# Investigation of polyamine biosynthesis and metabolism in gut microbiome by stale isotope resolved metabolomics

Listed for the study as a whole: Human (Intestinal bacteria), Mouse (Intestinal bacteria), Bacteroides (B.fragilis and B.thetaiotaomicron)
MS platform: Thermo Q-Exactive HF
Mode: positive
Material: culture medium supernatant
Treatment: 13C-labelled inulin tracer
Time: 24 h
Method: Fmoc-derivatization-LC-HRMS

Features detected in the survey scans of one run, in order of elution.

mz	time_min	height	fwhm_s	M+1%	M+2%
80.050	18.05	9.9e5	2	-	-
130.966	18.06	1.6e6	4	3	-
120.024	18.06	1.5e6	6	-	-
87.045	18.06	5.6e5	12	-	-
141.958	18.07	1.7e6	3	-	-
121.101	18.07	8.0e5	5	-	-
149.045	18.07	6.1e5	2	-	-
80.050	18.08	9.0e5	2	-	-
111.117	18.09	5.6e5	89	-	-
91.039	18.10	1.7e6	4	-	-
130.154	18.11	5.6e5	6	-	-
149.045	18.12	6.0e5	3	-	-
141.958	18.13	1.6e6	8	-	-
120.024	18.13	1.4e6	5	-	-
102.128	18.13	1.3e6	2	-	-
148.977	18.13	7.8e5	7	-	-
130.154	18.13	7.1e5	4	-	-
80.050	18.13	9.1e5	2	-	-
130.008	18.14	1.3e6	4	-	-
121.101	18.15	8.0e5	4	-	-
136.021	18.16	1.6e6	11	-	-
80.050	18.17	9.1e5	3	-	-
101.096	18.17	1.5e6	13	-	-
91.039	18.18	1.8e6	5	-	-
97.102	18.18	6.9e5	121	-	-
137.060	18.18	5.9e5	27	-	-
135.117	18.19	1.3e6	3	-	-
102.128	18.19	1.3e6	7	-	-
87.081	18.19	8.2e5	7	-	-
130.008	18.21	1.4e6	5	-	-
143.143	18.21	8.4e5	118	-	-
130.154	18.21	5.7e5	8	-	-
135.117	18.22	1.3e6	2	-	-
114.092	18.23	2.1e6	2	-	-
80.050	18.23	9.2e5	3	-	-
129.127	18.23	8.7e5	33	-	-
83.086	18.23	7.7e5	25	-	-
149.045	18.24	6.1e5	8	-	-
136.021	18.25	1.7e6	10	-	-
130.966	18.25	1.6e6	9	-	-
148.977	18.25	7.9e5	5	-	-
143.039	18.25	7.7e5	12	-	-
116.053	18.27	1.8e6	45	-	-
139.112	18.27	1.4e6	19	-	-
135.117	18.27	1.2e6	6	-	-
130.008	18.27	1.2e6	2	-	-
149.045	18.27	6.7e5	11	-	-
95.086	18.28	6.1e5	51	-	-
79.055	18.28	1.8e6	11	-	-
87.081	18.28	8.7e5	3	-	-
91.039	18.30	1.8e6	6	-	-
141.958	18.30	1.1e6	3	-	-
81.070	18.31	2.2e6	21	-	-
101.096	18.31	1.5e6	2	-	-
130.008	18.31	1.2e6	2	-	-
120.024	18.32	1.7e6	10	-	-
181.065	18.32	1.1e6	194	-	-
80.050	18.32	9.7e5	7	-	-
130.154	18.32	6.5e5	7	-	-
130.008	18.33	1.3e6	6	-	-
100.084	18.33	5.2e5	72	-	-
102.092	18.33	6.1e5	24	-	-
148.977	18.35	6.8e5	3	-	-
130.154	18.37	5.8e5	7	-	-
136.021	18.37	1.5e6	3	-	-
135.117	18.37	1.3e6	5	-	-
88.113	18.37	6.3e5	11	-	-
129.127	18.38	8.2e5	11	-	-
91.039	18.39	1.8e6	3	-	-
183.080	18.39	4.9e5	210	-	-
79.055	18.39	1.8e6	3	-	-
130.966	18.40	1.3e6	4	-	-
102.128	18.40	1.3e6	10	-	-
130.154	18.40	5.3e5	8	-	-
111.117	18.41	5.3e5	2	10	-
81.070	18.41	2.0e6	1	-	-
79.055	18.41	1.9e6	1	-	-
91.039	18.41	1.8e6	2	-	-
80.050	18.41	9.4e5	5	-	-
127.112	18.41	7.1e5	43	-	-
148.977	18.42	5.8e5	3	-	-
98.512	18.43	1.8e6	5	-	-
130.966	18.43	1.3e6	2	-	-
141.958	18.43	9.0e5	7	-	-
143.039	18.43	7.7e5	3	-	-
130.008	18.44	1.3e6	3	-	-
130.154	18.45	4.9e5	6	-	-
135.117	18.46	1.2e6	4	-	-
149.045	18.46	6.4e5	6	-	-
111.117	18.47	5.0e5	10	-	-
101.096	18.48	1.5e6	5	-	-
130.008	18.48	1.3e6	1	-	-
81.070	18.49	2.1e6	3	-	-
136.021	18.49	1.6e6	7	-	-
130.008	18.51	1.2e6	1	-	-
130.966	18.51	1.1e6	1	5	-
130.154	18.52	5.5e5	8	-	-
114.092	18.53	2.5e6	20	-	-
98.512	18.53	1.8e6	3	-	-
120.024	18.53	1.6e6	26	14	-
141.958	18.53	7.8e5	7	-	-
135.117	18.53	1.1e6	2	-	-
136.021	18.54	1.6e6	3	-	-
121.101	18.54	8.4e5	23	-	-
137.132	18.55	9.0e5	69	-	-
149.977	18.55	6.9e5	160	-	-
106.992	18.55	8.0e5	14	-	-
114.092	18.56	2.2e6	1	-	-
102.128	18.56	1.1e6	2	-	-
149.045	18.57	5.9e5	3	-	-
130.966	18.58	1.4e6	15	4	-
143.039	18.58	7.2e5	8	-	-
102.013	18.58	6.2e5	13	-	-
91.039	18.59	1.9e6	5	-	-
136.021	18.59	1.7e6	4	-	-
80.050	18.59	9.5e5	5	-	-
148.977	18.59	5.8e5	4	-	-
79.055	18.59	1.8e6	5	-	-
135.117	18.61	1.2e6	1	-	-
130.008	18.61	1.2e6	6	-	-
149.045	18.61	6.7e5	3	-	-
81.070	18.63	2.2e6	3	-	-
130.165	18.63	5.0e5	2	9	-
102.128	18.63	1.1e6	3	-	-
80.050	18.64	9.2e5	3	-	-
115.112	18.65	1.1e6	51	-	-
130.008	18.65	1.3e6	2	-	-
135.117	18.65	1.2e6	3	-	-
83.086	18.65	7.4e5	14	-	-
87.081	18.67	8.0e5	14	-	-
130.154	18.67	5.5e5	4	-	-
113.964	18.67	1.8e6	4	-	-
101.096	18.68	1.5e6	15	-	-
108.053	18.68	8.8e5	2	-	-
149.045	18.68	5.8e5	2	-	-
130.008	18.68	1.3e6	3	-	-
121.101	18.68	8.5e5	11	-	-
300.060	18.68	8.1e5	188	-	-
80.050	18.69	9.1e5	2	-	-
106.992	18.69	7.5e5	8	-	-
102.092	18.70	6.1e5	9	-	-
149.045	18.71	6.1e5	1	-	-
148.977	18.71	5.3e5	11	-	-
98.512	18.71	1.3e6	6	-	-
91.039	18.72	1.8e6	2	-	-
130.008	18.72	1.2e6	2	-	-
80.050	18.72	9.1e5	3	-	-
102.128	18.74	1.1e6	5	-	-
136.021	18.75	1.6e6	9	-	-
143.143	18.75	8.6e5	15	-	-
135.117	18.76	1.4e6	4	-	-
129.127	18.76	9.1e5	7	-	-
81.070	18.77	2.0e6	2	-	-
130.008	18.77	1.3e6	5	-	-
141.958	18.77	6.9e5	16	-	-
79.055	18.77	1.8e6	2	-	-
113.964	18.77	1.7e6	7	-	-
101.096	18.77	1.5e6	3	-	-
143.039	18.77	7.4e5	29	6	-
149.045	18.78	6.0e5	4	4	-
87.045	18.79	5.3e5	6	-	-
98.512	18.79	1.4e6	4	-	-
80.050	18.79	9.1e5	3	-	-
102.128	18.81	1.0e6	1	-	-
81.070	18.82	2.2e6	3	-	-
136.021	18.82	1.6e6	9	-	-
135.117	18.82	1.2e6	4	-	-
143.143	18.82	8.0e5	7	-	-
91.039	18.83	1.9e6	10	-	-
101.096	18.83	1.6e6	8	-	-
121.101	18.83	7.9e5	4	-	-
83.086	18.83	7.4e5	21	-	-
149.045	18.83	6.2e5	3	-	-
120.024	18.84	1.4e6	3	-	-
98.512	18.84	1.1e6	5	-	-
102.128	18.84	1.0e6	3	-	-
80.050	18.85	9.5e5	4	-	-
81.070	18.87	2.2e6	5	-	-
79.055	18.87	2.0e6	13	-	-
135.117	18.88	1.3e6	4	-	-
87.081	18.88	8.0e5	10	-	-
121.101	18.89	8.5e5	4	-	-
100.084	18.89	5.0e5	10	-	-
128.951	18.89	1.9e6	37	-	-
80.050	18.89	9.4e5	7	-	-
129.127	18.89	8.6e5	4	-	-
106.992	18.89	7.6e5	4	-	-
149.045	18.89	6.2e5	5	-	-
136.021	18.93	1.5e6	2	-	-
130.008	18.93	1.3e6	12	6	-
116.053	18.93	1.8e6	21	-	-
98.512	18.94	1.0e6	2	-	-
102.013	18.94	6.3e5	14	-	-
141.958	18.94	5.2e5	25	-	-
102.128	18.95	1.1e6	7	-	-
136.021	18.97	1.7e6	3	-	-
101.096	18.97	1.4e6	3	-	-
87.081	18.97	7.9e5	3	-	-
127.112	18.97	6.7e5	11	-	-
149.045	18.97	5.8e5	4	-	-
111.117	18.97	5.7e5	32	-	-
81.070	18.99	2.1e6	2	-	-
120.024	18.99	1.4e6	5	16	-
135.117	19.00	1.2e6	1	-	-
80.050	19.00	9.4e5	2	-	-
121.101	19.00	7.9e5	4	-	-
113.964	19.01	1.3e6	12	3	-
129.127	19.01	8.2e5	11	-	-
102.013	19.01	5.6e5	3	-	-
98.512	19.02	9.4e5	4	-	-
109.101	19.02	5.0e5	14	-	-
115.112	19.03	1.1e6	27	-	-
87.081	19.03	7.6e5	3	-	-
121.101	19.03	6.5e5	2	-	-
130.008	19.04	1.1e6	1	-	-
79.055	19.05	1.8e6	1	-	-
118.086	19.05	4.9e5	12	-	-
98.512	19.05	1.0e6	2	-	-
120.024	19.06	1.3e6	3	-	-
80.050	19.06	9.1e5	10	-	-
149.045	19.06	6.1e5	6	-	-
102.128	19.07	1.2e6	12	-	-
97.102	19.07	5.6e5	2	-	-
135.117	19.08	1.4e6	10	-	-
91.039	19.09	1.9e6	2	-	-
101.096	19.09	1.5e6	1	-	-
139.112	19.09	1.4e6	40	-	-
120.024	19.09	1.4e6	1	-	-
143.039	19.09	6.7e5	10	-	-
101.096	19.11	1.4e6	2	-	-
116.053	19.13	1.8e6	11	-	-
179.085	19.13	9.0e5	189	-	-
87.045	19.13	6.1e5	23	-	-
95.086	19.13	5.7e5	21	-	-
87.081	19.13	8.3e5	2	-	-
101.096	19.15	1.6e6	3	-	-
137.060	19.15	5.8e5	76	-	-
81.070	19.16	2.2e6	5	-	-
130.008	19.16	1.3e6	8	-	-
91.039	19.16	1.8e6	5	-	-
136.021	19.16	1.6e6	4	-	-
120.024	19.16	1.4e6	6	-	-
85.065	19.16	9.3e5	74	-	-
89.060	19.17	3.0e6	29	-	-
149.045	19.17	6.6e5	3	6	10
101.096	19.17	1.6e6	6	-	-
150.027	19.17	9.3e5	77	-	-
121.101	19.17	8.5e5	9	-	-
271.263	19.17	5.6e5	205	-	-
114.092	19.18	2.5e6	16	-	-
81.070	19.19	2.2e6	3	-	-
113.964	19.20	1.2e6	5	-	-
98.512	19.20	7.7e5	1	-	-
149.045	19.21	6.4e5	1	-	-
80.050	19.22	9.4e5	3	-	-
85.065	19.22	9.3e5	5	-	-
135.117	19.23	1.3e6	6	-	-
87.081	19.23	8.7e5	4	9	-
127.112	19.23	7.5e5	20	-	-
81.070	19.23	2.2e6	3	-	-
79.055	19.23	1.9e6	6	-	-
91.039	19.23	1.8e6	3	-	-
120.024	19.23	1.1e6	3	-	-
83.086	19.23	7.6e5	23	-	-
102.128	19.24	1.0e6	2	-	-
80.050	19.24	9.6e5	4	-	-
120.024	19.26	1.4e6	2	-	-
98.512	19.26	8.1e5	3	-	-
102.092	19.26	6.0e5	19	-	-
81.070	19.27	2.2e6	2	-	-
136.021	19.27	1.6e6	6	-	-
121.101	19.27	7.4e5	2	-	-
98.512	19.28	7.0e5	2	-	-
135.117	19.28	1.3e6	2	-	-
97.102	19.29	6.8e5	21	-	-
87.045	19.29	5.5e5	2	-	-
116.053	19.29	1.7e6	2	-	-
139.112	19.29	1.4e6	13	-	-
102.128	19.29	1.1e6	5	-	-
100.084	19.29	5.2e5	24	-	-
101.096	19.30	1.6e6	3	-	-
149.045	19.30	6.3e5	5	-	-
81.070	19.31	2.1e6	1	-	-
120.024	19.32	1.1e6	4	-	-
113.964	19.32	1.0e6	4	-	-
129.127	19.32	8.4e5	2	-	-
136.021	19.33	1.6e6	4	-	-
135.117	19.33	1.3e6	4	-	-
121.101	19.33	8.2e5	1	-	-
81.070	19.34	2.1e6	2	-	-
121.101	19.35	8.6e5	2	-	-
130.008	19.35	1.2e6	4	-	-
102.128	19.37	1.1e6	3	-	-
81.070	19.37	2.2e6	3	-	-
101.096	19.37	1.5e6	3	-	-
79.055	19.38	2.0e6	12	-	-
113.964	19.38	1.1e6	8	4	-
87.045	19.38	5.4e5	8	-	-
91.039	19.39	1.9e6	10	-	-
136.021	19.39	1.6e6	10	-	-
120.024	19.39	1.6e6	4	-	-
130.008	19.39	1.3e6	4	-	-
130.966	19.39	9.7e5	11	-	-
121.101	19.40	8.3e5	3	-	-
115.112	19.40	1.1e6	6	-	-
102.128	19.40	1.1e6	2	-	-
149.045	19.40	6.2e5	7	6	-
80.050	19.42	9.4e5	10	-	-
135.117	19.43	1.3e6	3	-	-
149.045	19.44	6.6e5	5	-	-
120.024	19.44	1.4e6	7	-	-
80.050	19.47	9.1e5	2	-	-
102.128	19.48	1.1e6	5	-	-
102.013	19.48	6.1e5	15	-	-
118.086	19.48	5.2e5	36	-	-
225.060	19.49	5.8e5	174	-	-
91.039	19.50	1.9e6	6	-	-
130.008	19.50	1.2e6	5	-	-
81.070	19.51	2.3e6	10	-	-
371.101	19.52	3.1e6	203	-	-
89.060	19.52	3.1e6	31	-	-
128.951	19.52	1.5e6	5	-	-
281.051	19.52	1.1e6	204	-	-
121.101	19.52	9.1e5	3	-	-
143.143	19.52	8.5e5	46	-	-
87.081	19.52	8.4e5	13	-	-
299.079	19.52	6.3e5	170	-	-
111.117	19.52	6.0e5	25	-	-
355.069	19.52	5.7e5	204	-	-
115.112	19.52	1.2e6	11	-	-
113.096	19.52	5.4e5	103	-	-
120.024	19.53	1.2e6	3	-	-
88.113	19.53	5.0e5	11	-	-
87.045	19.53	5.7e5	9	-	-
130.008	19.54	1.1e6	3	-	-
85.065	19.55	9.5e5	16	-	-
113.964	19.55	8.9e5	2	-	-
149.045	19.55	6.5e5	4	-	-
79.055	19.55	1.9e6	14	-	-
135.117	19.55	1.4e6	7	-	-
95.086	19.56	6.0e5	36	-	-
91.039	19.56	1.8e6	4	-	-
113.964	19.56	8.9e5	2	-	-
81.070	19.57	2.3e6	2	-	-
80.050	19.58	1.0e6	5	-	-
136.021	19.59	1.7e6	4	-	-
149.045	19.59	6.3e5	2	-	-
102.128	19.59	1.0e6	5	-	-
135.117	19.60	1.2e6	3	-	-
136.021	19.61	1.6e6	2	-	-
81.070	19.61	2.3e6	5	-	-
87.081	19.61	8.2e5	3	-	-
114.092	19.62	2.5e6	28	-	-
130.008	19.62	1.2e6	4	-	-
121.101	19.62	8.9e5	9	-	-
135.117	19.63	1.5e6	3	-	-
128.951	19.64	1.4e6	3	-	-
149.045	19.64	6.6e5	5	-	-
128.951	19.65	1.4e6	3	-	-
372.101	19.65	9.2e5	200	-	-
97.102	19.65	6.1e5	14	-	-
130.008	19.65	1.3e6	2	-	-
102.128	19.65	1.1e6	4	-	-
101.096	19.66	1.7e6	18	-	-
115.112	19.66	1.2e6	13	-	-
129.127	19.66	8.6e5	10	-	-
102.092	19.66	6.2e5	26	-	-
139.112	19.67	1.5e6	17	-	-
298.081	19.67	8.0e5	169	-	-
130.966	19.68	7.6e5	7	-	-
100.084	19.68	5.6e5	16	8	-
80.050	19.69	9.5e5	3	-	-
81.070	19.69	2.2e6	3	-	-
136.021	19.69	1.6e6	5	-	-
113.964	19.70	8.3e5	2	-	-
149.045	19.70	6.0e5	2	-	-
101.096	19.71	1.6e6	1	-	-
91.039	19.71	1.9e6	15	-	-
130.008	19.71	1.2e6	3	-	-
120.024	19.71	1.2e6	7	-	-
102.128	19.73	1.0e6	4	-	-
113.964	19.73	8.4e5	3	-	-
81.070	19.73	2.4e6	3	-	-
108.053	19.73	1.0e6	22	-	-
85.065	19.73	9.9e5	12	-	-
98.512	19.73	7.0e5	6	-	-
373.097	19.73	6.0e5	191	-	-
153.127	19.74	3.0e6	190	-	-
135.117	19.74	1.4e6	8	-	-
121.101	19.74	8.9e5	3	-	-
129.127	19.74	8.5e5	5	-	-
149.045	19.74	6.3e5	4	-	-
118.086	19.75	5.3e5	3	-	-
101.096	19.75	1.6e6	8	-	-
130.966	19.75	7.7e5	4	-	-
87.045	19.75	5.8e5	15	-	-
113.096	19.76	5.8e5	19	-	-
129.127	19.77	8.5e5	2	-	-
97.102	19.77	7.2e5	11	-	-
109.101	19.77	5.4e5	52	-	-
